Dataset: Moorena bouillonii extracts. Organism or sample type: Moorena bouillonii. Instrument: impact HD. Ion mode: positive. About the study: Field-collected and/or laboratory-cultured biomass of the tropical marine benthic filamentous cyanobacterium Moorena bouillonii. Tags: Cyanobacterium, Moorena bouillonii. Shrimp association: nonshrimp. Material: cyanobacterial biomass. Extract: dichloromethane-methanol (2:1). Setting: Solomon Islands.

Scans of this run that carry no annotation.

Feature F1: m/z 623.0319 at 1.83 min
# M/Z;relative abundance (%)
125.9660;4
269.9245;4
289.9322;6
331.9444;12
351.9524;8
353.9469;4
373.9570;4
393.9646;21
413.9714;14
415.9679;12
455.9838;18
457.9792;6
475.9904;19
477.9859;33
540.0045;86
541.0067;9
558.0162;29
623.0319;100

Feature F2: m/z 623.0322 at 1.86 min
# M/Z;relative abundance (%)
289.9323;6
290.9164;4
331.9447;11
351.9519;7
353.9486;4
393.9642;20
395.9601;4
413.9703;13
415.9672;12
455.9834;17
457.9802;5
475.9904;20
477.9860;35
478.9854;4
540.0039;83
541.0082;10
558.0149;26
623.0314;100

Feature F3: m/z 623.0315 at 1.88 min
# M/Z;relative abundance (%)
269.9237;4
289.9316;6
290.9161;4
331.9443;10
351.9524;7
353.9485;4
393.9644;20
413.9720;13
415.9673;11
455.9838;16
457.9792;5
475.9903;18
477.9858;32
478.9843;4
540.0048;84
541.0063;10
558.0158;27
623.0317;100

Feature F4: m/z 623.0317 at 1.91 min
# M/Z;relative abundance (%)
269.9243;5
289.9321;7
331.9455;11
333.9399;4
351.9524;9
353.9482;5
393.9644;23
413.9712;14
415.9670;12
455.9830;19
457.9793;6
475.9903;20
477.9857;37
478.9832;4
540.0046;86
541.0061;10
558.0152;30
623.0315;100

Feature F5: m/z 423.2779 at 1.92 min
# M/Z;relative abundance (%)
105.0406;4
114.1004;6
119.0595;9
121.0738;8
123.0920;5
135.0911;6
141.0317;5
143.0611;5
145.0785;8
147.0955;6
159.0932;6
173.1147;5
201.1460;6
323.2210;100
324.2233;10
348.2260;53
349.2339;11
423.2776;100

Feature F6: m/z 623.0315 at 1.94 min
# M/Z;relative abundance (%)
269.9253;4
289.9319;7
290.9153;4
331.9452;10
351.9523;8
353.9479;5
373.9587;4
393.9650;22
413.9718;14
415.9674;14
455.9836;19
457.9798;7
475.9907;21
477.9860;34
540.0047;87
541.0076;10
558.0153;28
623.0317;100

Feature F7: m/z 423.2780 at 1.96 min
# M/Z;relative abundance (%)
109.0735;4
111.9961;7
114.1010;9
119.0610;9
121.0752;5
133.0761;4
135.0908;6
148.9921;5
157.0775;5
161.0731;4
196.1141;5
199.0923;4
323.2213;71
324.2254;18
348.2260;38
349.2311;8
423.2780;100

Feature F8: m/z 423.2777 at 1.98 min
# M/Z;relative abundance (%)
107.0576;7
114.0990;6
119.0619;6
126.0126;6
130.9758;5
140.0275;5
152.0297;6
157.0776;6
173.1126;7
175.0934;5
185.1152;8
201.1465;6
217.1396;6
323.2205;88
324.2218;12
348.2256;53
349.2291;8
423.2783;100

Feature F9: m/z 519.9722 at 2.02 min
# M/Z;relative abundance (%)
148.0291;23
165.9972;20
181.0792;43
195.0410;36
388.0576;100
390.0559;55
424.0364;71
426.0321;45
427.0339;13
428.0307;24
446.0193;24
448.0159;24
481.9954;27
483.9941;47
485.0006;14
485.9904;24
517.9749;15
519.9704;21

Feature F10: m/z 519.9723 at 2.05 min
# M/Z;relative abundance (%)
148.0284;23
165.9967;15
181.0781;44
195.0403;34
255.0754;16
388.0590;100
389.0607;21
390.0553;61
424.0356;69
426.0331;60
428.0306;22
446.0185;52
448.0152;29
481.9938;42
483.9979;38
485.9943;13
517.9789;19
519.9727;24

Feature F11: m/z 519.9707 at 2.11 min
# M/Z;relative abundance (%)
112.0476;17
148.0288;16
165.9962;16
167.9965;25
181.0770;54
195.0399;50
388.0568;100
389.0565;21
390.0563;49
424.0350;84
426.0339;50
428.0272;20
446.0164;31
448.0115;29
481.9962;38
483.9935;21
485.9895;18
519.9709;28

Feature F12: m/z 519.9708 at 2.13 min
# M/Z;relative abundance (%)
97.9770;18
148.0288;24
165.9979;33
181.0771;42
195.0407;36
236.0685;15
255.0753;20
388.0587;100
389.0623;17
390.0537;82
424.0366;80
426.0326;58
428.0307;18
446.0190;27
448.0163;34
481.9959;39
483.9962;36
519.9722;24

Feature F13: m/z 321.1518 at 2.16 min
# M/Z;relative abundance (%)
100.9881;4
107.0214;100
108.0258;5
131.0248;5
131.0638;4
133.0406;17
145.0411;32
145.0786;4
147.0578;22
157.0437;6
158.0509;4
159.0605;12
161.0744;5
173.0760;26
185.0751;6
187.0929;77
188.0963;10
227.1281;5

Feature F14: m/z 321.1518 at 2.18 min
# M/Z;relative abundance (%)
91.0246;3
100.9876;9
105.0425;4
107.0210;100
108.0252;9
133.0405;13
145.0409;25
146.0479;7
147.0579;18
159.0586;12
159.0959;6
171.0627;5
173.0762;19
174.0797;4
185.0762;4
187.0926;68
188.0967;12
227.1264;6

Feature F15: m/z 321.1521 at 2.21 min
# M/Z;relative abundance (%)
102.9845;5
105.0430;7
107.0215;100
131.0605;7
133.0401;26
145.0429;34
145.0769;8
146.0454;6
147.0561;18
159.0598;18
163.0912;5
171.0589;7
172.0676;5
173.0752;32
187.0929;85
188.0964;14
201.1100;5
227.1266;5

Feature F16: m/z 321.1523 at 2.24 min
# M/Z;relative abundance (%)
91.0243;4
95.0549;5
100.9860;9
105.0414;8
107.0216;100
108.0254;12
133.0388;17
145.0412;16
146.0474;6
147.0585;17
157.0441;5
159.0600;16
159.0983;4
173.0748;27
174.0778;4
185.0766;11
187.0925;70
188.0956;9

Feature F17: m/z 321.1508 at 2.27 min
# M/Z;relative abundance (%)
93.0417;4
100.9862;6
105.0421;6
107.0214;100
108.0253;6
131.0274;3
133.0416;13
145.0424;21
146.0475;5
147.0566;22
155.0389;6
159.0584;15
173.0769;18
185.0754;6
187.0936;68
188.0980;8
227.1296;4
303.1371;3

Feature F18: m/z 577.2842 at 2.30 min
# M/Z;relative abundance (%)
99.0150;57
123.0532;4
134.0724;100
135.0773;14
232.1167;16
233.1243;6
260.1153;94
261.1178;22
309.1432;5
515.3335;4

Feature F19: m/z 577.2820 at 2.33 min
# M/Z;relative abundance (%)
99.0148;61
134.0722;100
135.0759;22
151.0543;4
232.1190;17
233.1207;6
260.1143;95
261.1187;25
311.1818;4

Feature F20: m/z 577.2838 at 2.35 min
# M/Z;relative abundance (%)
99.0147;55
100.0207;3
134.0719;100
135.0755;13
232.1180;17
233.1198;4
260.1143;67
261.1186;22

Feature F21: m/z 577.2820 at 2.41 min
# M/Z;relative abundance (%)
99.0157;43
134.0720;100
135.0759;11
213.1047;5
232.1222;11
260.1161;70
261.1180;18

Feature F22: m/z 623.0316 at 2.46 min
# M/Z;relative abundance (%)
287.9366;4
289.9322;6
291.9279;4
329.9487;4
331.9446;11
351.9515;7
393.9645;20
395.9604;4
413.9710;13
415.9667;13
455.9830;18
457.9796;5
475.9900;20
477.9863;35
540.0046;90
541.0065;11
558.0152;29
623.0319;100

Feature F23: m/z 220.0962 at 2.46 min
# M/Z;relative abundance (%)
92.0194;25
93.0273;7
115.0272;43
116.0298;5
128.0371;85
129.0442;4
142.0418;12
143.0493;100
144.0537;7
202.0640;9
203.0669;11
204.0635;13
205.0722;10
218.0794;11
220.0969;60

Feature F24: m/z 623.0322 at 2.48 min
# M/Z;relative abundance (%)
269.9252;4
289.9330;6
331.9447;9
351.9519;7
353.9479;4
393.9645;18
413.9714;12
415.9670;11
455.9831;16
457.9801;5
475.9908;18
477.9860;30
540.0043;81
541.0068;10
558.0159;26
623.0317;100

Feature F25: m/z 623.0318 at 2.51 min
# M/Z;relative abundance (%)
269.9251;4
289.9325;6
291.9277;4
331.9453;11
351.9520;8
373.9581;4
393.9640;21
395.9605;4
413.9710;14
415.9667;12
455.9832;19
457.9793;6
475.9907;20
477.9859;35
540.0046;88
541.0079;11
558.0150;28
623.0317;100

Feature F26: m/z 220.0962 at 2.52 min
# M/Z;relative abundance (%)
65.0040;7
92.0199;34
105.0420;5
115.0286;36
116.0368;7
128.0378;46
129.0402;6
142.0410;21
143.0502;100
144.0526;11
202.0599;8
203.0684;9
204.0657;9
205.0681;11
220.0950;68

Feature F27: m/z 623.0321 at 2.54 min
# M/Z;relative abundance (%)
269.9249;4
287.9355;4
289.9326;6
290.9164;4
331.9445;10
351.9529;8
393.9646;21
395.9616;4
413.9716;12
415.9669;12
455.9834;17
457.9795;6
475.9905;20
477.9864;34
540.0042;88
541.0073;9
558.0151;30
623.0319;100

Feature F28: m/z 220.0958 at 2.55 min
# M/Z;relative abundance (%)
65.0027;6
92.0192;39
93.0264;8
115.0269;56
116.0321;6
128.0370;94
129.0401;12
142.0410;24
143.0502;100
202.0615;10
203.0669;12
204.0634;20
205.0724;17
218.0802;14
220.0962;84

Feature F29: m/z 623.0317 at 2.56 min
# M/Z;relative abundance (%)
269.9249;4
287.9355;4
289.9316;6
331.9456;11
351.9520;7
353.9476;5
393.9643;20
413.9718;14
415.9680;11
455.9836;19
457.9811;6
475.9907;20
477.9858;36
478.9837;4
540.0043;92
541.0059;10
558.0154;29
623.0316;100

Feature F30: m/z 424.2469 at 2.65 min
# M/Z;relative abundance (%)
95.0559;3
109.0735;5
111.9949;9
114.1019;4
121.0748;5
126.0122;6
140.0298;7
152.0278;4
154.0448;8
161.1110;4
166.0474;14
222.1167;4
306.2163;4
362.2443;100
363.2462;26
364.2423;7
380.2580;6
385.2286;4

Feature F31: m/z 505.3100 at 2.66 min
# M/Z;relative abundance (%)
114.1035;4
443.3121;9
461.3163;12
487.3033;9
505.3099;100

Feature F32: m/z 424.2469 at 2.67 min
# M/Z;relative abundance (%)
95.0569;3
111.9948;9
114.1000;4
119.0595;4
126.0123;11
140.0284;11
149.1098;3
152.0303;7
154.0456;5
166.0475;11
194.0845;3
236.1307;3
306.2138;3
362.2437;100
363.2473;24
364.2450;6
380.2549;9
385.2320;5

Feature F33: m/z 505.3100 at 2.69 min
# M/Z;relative abundance (%)
177.0652;5
443.3063;20
461.3227;22
487.2953;7
505.3109;100

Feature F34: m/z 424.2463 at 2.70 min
# M/Z;relative abundance (%)
95.0553;4
107.0574;3
109.0734;4
110.9986;4
111.9942;15
121.0746;5
126.0113;7
135.0926;5
140.0303;10
152.0314;7
154.0476;5
166.0478;9
168.0609;3
306.2138;3
362.2434;100
363.2480;23
364.2433;9
380.2550;7

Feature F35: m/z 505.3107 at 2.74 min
# M/Z;relative abundance (%)
329.2301;3
443.3050;14
444.3123;5
461.3167;10
462.3221;6
487.3011;8
488.2916;5
505.3127;100

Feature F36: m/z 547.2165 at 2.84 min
# M/Z;relative abundance (%)
123.0547;2
163.0486;2
205.1055;18
206.1102;3
211.0109;2
245.1000;9
325.0806;4
359.1740;18
360.1772;3
479.9839;2
494.0017;5
511.2393;3
547.2161;100

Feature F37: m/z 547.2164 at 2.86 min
# M/Z;relative abundance (%)
147.0576;1
149.0378;1
159.0583;1
166.9785;1
205.1055;35
206.1087;4
207.1120;1
211.0065;2
245.1007;13
246.1025;2
325.0828;5
359.1753;28
360.1754;4
361.1834;1
494.0076;1
511.2389;2
512.2485;1
547.2163;100

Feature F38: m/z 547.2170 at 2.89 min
# M/Z;relative abundance (%)
105.0421;1
205.1049;41
206.1106;6
211.0042;4
245.1019;12
246.1040;2
325.0848;7
359.1731;20
360.1802;6
511.2445;2
547.2170;100

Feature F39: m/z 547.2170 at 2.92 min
# M/Z;relative abundance (%)
205.1049;33
205.1386;2
206.1133;2
239.1182;1
245.1006;13
325.0857;2
359.1753;20
360.1780;5
361.1864;2
494.0053;1
511.2338;4
547.2167;100

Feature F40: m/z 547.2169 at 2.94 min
# M/Z;relative abundance (%)
143.0401;3
147.0564;2
187.0923;3
205.1050;30
206.1076;5
245.1014;15
325.0809;2
349.1658;4
359.1767;23
360.1801;4
421.2230;3
493.9909;4
511.2346;4
547.2172;100

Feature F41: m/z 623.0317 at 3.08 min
# M/Z;relative abundance (%)
125.9662;4
289.9323;7
290.9162;4
331.9451;11
333.9402;4
351.9517;7
373.9578;4
393.9647;21
413.9717;12
415.9664;12
455.9838;17
457.9781;5
475.9904;19
477.9861;33
540.0046;84
541.0078;10
558.0159;28
623.0313;100

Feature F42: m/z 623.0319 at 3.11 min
# M/Z;relative abundance (%)
289.9321;7
329.9487;4
331.9449;11
351.9522;7
353.9481;4
373.9586;4
393.9646;19
413.9717;12
415.9667;12
455.9830;19
457.9798;5
475.9903;20
477.9855;32
478.9863;4
540.0042;84
541.0076;11
558.0160;29
623.0317;100

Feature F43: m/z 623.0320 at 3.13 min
# M/Z;relative abundance (%)
269.9258;4
289.9316;6
290.9164;4
331.9447;12
351.9518;8
353.9478;5
393.9643;21
413.9719;13
415.9667;12
455.9840;17
457.9797;6
475.9902;20
477.9855;37
478.9839;4
540.0043;89
541.0070;11
558.0153;27
623.0318;100

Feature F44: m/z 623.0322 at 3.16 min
# M/Z;relative abundance (%)
269.9242;4
289.9318;6
331.9446;11
351.9517;8
353.9482;4
373.9569;5
393.9644;22
395.9606;5
413.9715;14
415.9681;12
455.9834;17
457.9797;6
475.9906;20
477.9855;35
540.0045;89
541.0074;11
558.0162;29
623.0317;100

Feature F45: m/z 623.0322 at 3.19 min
# M/Z;relative abundance (%)
269.9245;4
289.9314;6
331.9448;10
351.9526;7
353.9480;4
373.9568;4
393.9643;20
395.9611;4
413.9714;14
415.9678;11
455.9837;18
457.9789;6
475.9910;18
477.9860;34
540.0046;87
541.0064;10
558.0144;28
623.0320;100

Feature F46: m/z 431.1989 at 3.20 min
# M/Z;relative abundance (%)
107.0592;3
121.0764;3
133.0795;3
137.0352;3
145.0768;3
147.0591;4
156.0703;3
159.0583;3
187.0914;5
205.1046;100
206.1089;17
245.1021;11
359.1760;17
360.1809;8
429.3152;4
431.1991;85

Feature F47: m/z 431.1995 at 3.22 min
# M/Z;relative abundance (%)
93.0384;2
105.0412;2
121.0380;3
159.0599;4
161.0745;2
163.0538;4
172.0671;2
175.0901;2
187.0936;3
205.1056;100
206.1077;19
207.1126;2
245.1010;11
246.1040;4
359.1733;13
360.1740;4
429.3117;2
431.1990;86

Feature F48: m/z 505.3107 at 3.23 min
# M/Z;relative abundance (%)
155.0826;2
164.0869;2
205.1049;15
206.1084;3
263.1129;2
275.1498;2
289.1651;4
411.2851;2
425.2902;3
443.3073;15
444.3138;3
461.3175;7
462.3212;3
487.2975;5
488.3051;2
505.3098;100

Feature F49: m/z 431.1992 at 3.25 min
# M/Z;relative abundance (%)
105.0396;2
119.0590;8
131.0611;3
135.0932;2
145.0796;4
159.0593;5
159.0959;4
160.0629;2
187.0191;3
187.0932;4
205.1057;100
206.1092;12
207.1112;4
245.0997;12
359.1774;18
360.1794;5
429.3101;3
431.1991;89

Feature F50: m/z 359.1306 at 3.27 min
# M/Z;relative abundance (%)
91.0238;3
105.0412;2
117.0424;3
119.0597;4
143.0626;6
144.0701;4
145.0772;2
149.0763;1
156.0671;2
157.0859;1
159.0955;3
168.0714;2
185.1138;4
186.1135;2
323.1510;30
324.1546;5
359.1305;100

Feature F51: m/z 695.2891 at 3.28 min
# M/Z;relative abundance (%)
301.1691;1
323.1522;6
359.1306;100
360.1340;22
361.1286;27
362.1311;4

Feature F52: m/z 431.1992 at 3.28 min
# M/Z;relative abundance (%)
109.0751;8
116.0453;5
119.0589;8
121.0745;5
123.0909;4
133.0769;7
145.0795;4
163.0945;6
187.0925;8
203.1644;5
205.1053;100
206.1094;15
212.1114;4
241.1794;4
245.1003;14
359.1748;13
374.2588;8
431.1970;95

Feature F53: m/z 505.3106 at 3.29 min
# M/Z;relative abundance (%)
143.0621;1
155.0803;1
181.0272;2
185.1124;2
205.1080;2
289.1675;5
307.1785;5
331.2121;2
334.1983;1
349.2278;2
411.2794;1
426.2980;1
443.3086;13
444.3141;3
461.3202;10
462.3186;3
487.3024;8
505.3115;100

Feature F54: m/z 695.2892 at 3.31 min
# M/Z;relative abundance (%)
301.1692;1
323.1525;6
324.1557;1
359.1306;100
360.1339;21
361.1284;29
362.1321;5

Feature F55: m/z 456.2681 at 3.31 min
# M/Z;relative abundance (%)
105.0411;2
109.0732;2
116.0435;1
121.0751;1
138.0285;4
159.0940;1
161.1101;1
164.0105;1
185.1129;1
299.1877;8
300.1915;2
359.2103;6
360.2194;2
374.2566;1
396.2452;62
397.2485;18
398.2518;2
456.2678;100

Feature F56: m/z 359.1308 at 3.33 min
# M/Z;relative abundance (%)
91.0225;4
107.0590;2
119.0592;4
129.0436;2
131.0618;3
142.0567;3
144.0680;2
145.0798;3
157.0786;2
159.0941;8
160.0998;3
171.0986;2
235.0349;3
237.0307;2
281.1136;3
323.1510;33
324.1553;7
359.1303;100

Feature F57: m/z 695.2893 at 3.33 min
# M/Z;relative abundance (%)
323.1529;6
359.1307;100
360.1343;21
361.1287;30
362.1316;5

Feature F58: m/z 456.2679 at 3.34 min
# M/Z;relative abundance (%)
107.0575;1
109.0728;1
114.0279;1
116.0433;1
121.0746;1
138.0283;2
299.1878;8
300.1906;2
359.2108;6
360.2165;1
368.2553;1
374.2654;1
396.2445;58
397.2486;19
398.2517;2
456.2678;100

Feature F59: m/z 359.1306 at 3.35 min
# M/Z;relative abundance (%)
105.0440;1
115.0291;2
117.0406;1
119.0607;2
128.0355;2
132.0674;1
143.0628;4
144.0691;2
145.0769;4
157.0767;3
158.0838;2
159.0937;7
183.0960;2
185.1145;5
281.1136;2
323.1519;30
324.1564;5
359.1300;100

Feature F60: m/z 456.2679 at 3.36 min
# M/Z;relative abundance (%)
105.0425;1
109.0744;1
116.0442;1
133.0798;1
135.0933;1
138.0284;4
164.0122;1
299.1874;10
300.1927;2
359.2118;6
360.2143;1
374.2614;1
396.2448;58
397.2473;17
398.2527;3
414.2570;1
456.2682;100

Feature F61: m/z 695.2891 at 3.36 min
# M/Z;relative abundance (%)
323.1527;6
324.1552;1
359.1307;100
360.1342;21
361.1284;29
362.1319;4

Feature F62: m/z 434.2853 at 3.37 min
# M/Z;relative abundance (%)
93.0397;27
107.0568;38
109.0735;45
116.0434;100
121.0749;35
123.0912;25
133.0769;33
135.0935;29
147.0944;46
149.1100;20
161.1119;30
163.0890;19
203.1589;17
212.1108;19
241.1796;19
259.1909;17
374.2605;38
375.2633;17

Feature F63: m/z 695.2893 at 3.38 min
# M/Z;relative abundance (%)
323.1526;7
324.1566;1
359.1306;100
360.1340;22
361.1284;28
362.1316;5

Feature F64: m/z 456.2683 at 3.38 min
# M/Z;relative abundance (%)
105.0424;2
116.0430;1
133.0755;1
138.0286;2
299.1873;6
300.1901;2
359.2110;7
360.2188;2
396.2448;64
397.2474;21
398.2535;2
414.2564;1
456.2677;100

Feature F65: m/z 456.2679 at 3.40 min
# M/Z;relative abundance (%)
70.0302;1
107.0577;1
109.0728;1
116.0446;1
138.0287;4
164.0105;1
203.1616;1
299.1866;8
300.1886;1
359.2109;7
360.2136;2
374.2636;1
396.2444;64
397.2486;19
398.2533;2
456.2673;100

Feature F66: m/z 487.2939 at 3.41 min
# M/Z;relative abundance (%)
133.0608;1
147.0557;1
263.0338;42
264.0367;7
265.0342;1
281.0460;2
319.0997;82
320.1032;17
321.1040;2
337.1150;2
354.2331;1
375.1649;100
376.1691;27
377.1732;5
393.1790;2
431.2314;11
432.2317;4
487.2948;2

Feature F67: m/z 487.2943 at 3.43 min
# M/Z;relative abundance (%)
263.0327;54
264.0345;7
281.0452;2
319.0994;66
320.1042;13
321.1042;2
337.1073;3
375.1654;100
376.1699;23
377.1670;3
393.1757;3
394.1862;2
431.2298;11
432.2327;3
487.2963;3

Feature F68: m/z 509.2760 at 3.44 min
# M/Z;relative abundance (%)
132.9673;2
453.2129;8
454.2164;4
506.3219;2
507.3272;50
509.2781;100

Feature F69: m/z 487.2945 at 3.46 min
# M/Z;relative abundance (%)
137.0336;2
263.0339;49
264.0379;4
281.0451;2
319.0996;68
320.1037;12
321.1024;2
354.2415;2
375.1658;100
376.1657;23
377.1767;4
393.1763;2
431.2311;8
432.2320;5
487.2979;6

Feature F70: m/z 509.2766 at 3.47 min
# M/Z;relative abundance (%)
123.0532;5
135.0550;5
453.2200;16
454.2233;6
507.3288;44
509.2770;100

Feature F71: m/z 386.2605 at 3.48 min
# M/Z;relative abundance (%)
105.0415;3
109.0728;5
125.0712;9
131.0654;3
142.1002;4
164.9657;3
167.1217;3
170.1308;5
225.0282;4
226.2011;14
327.2202;4
386.2614;100

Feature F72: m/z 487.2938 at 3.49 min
# M/Z;relative abundance (%)
263.0335;47
264.0368;4
319.1019;56
320.1061;15
375.1652;100
376.1686;20
431.2294;10
487.2993;8

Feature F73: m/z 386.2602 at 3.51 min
# M/Z;relative abundance (%)
83.0537;5
124.0870;5
125.0695;4
147.0905;3
225.0285;6
283.2541;11
325.2030;4
386.2599;100

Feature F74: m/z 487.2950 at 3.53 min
# M/Z;relative abundance (%)
221.0988;5
263.0334;44
264.0367;4
281.0497;5
319.0990;60
320.1065;12
321.1070;8
354.2398;4
375.1662;100
376.1704;22
377.1685;6
431.2272;8
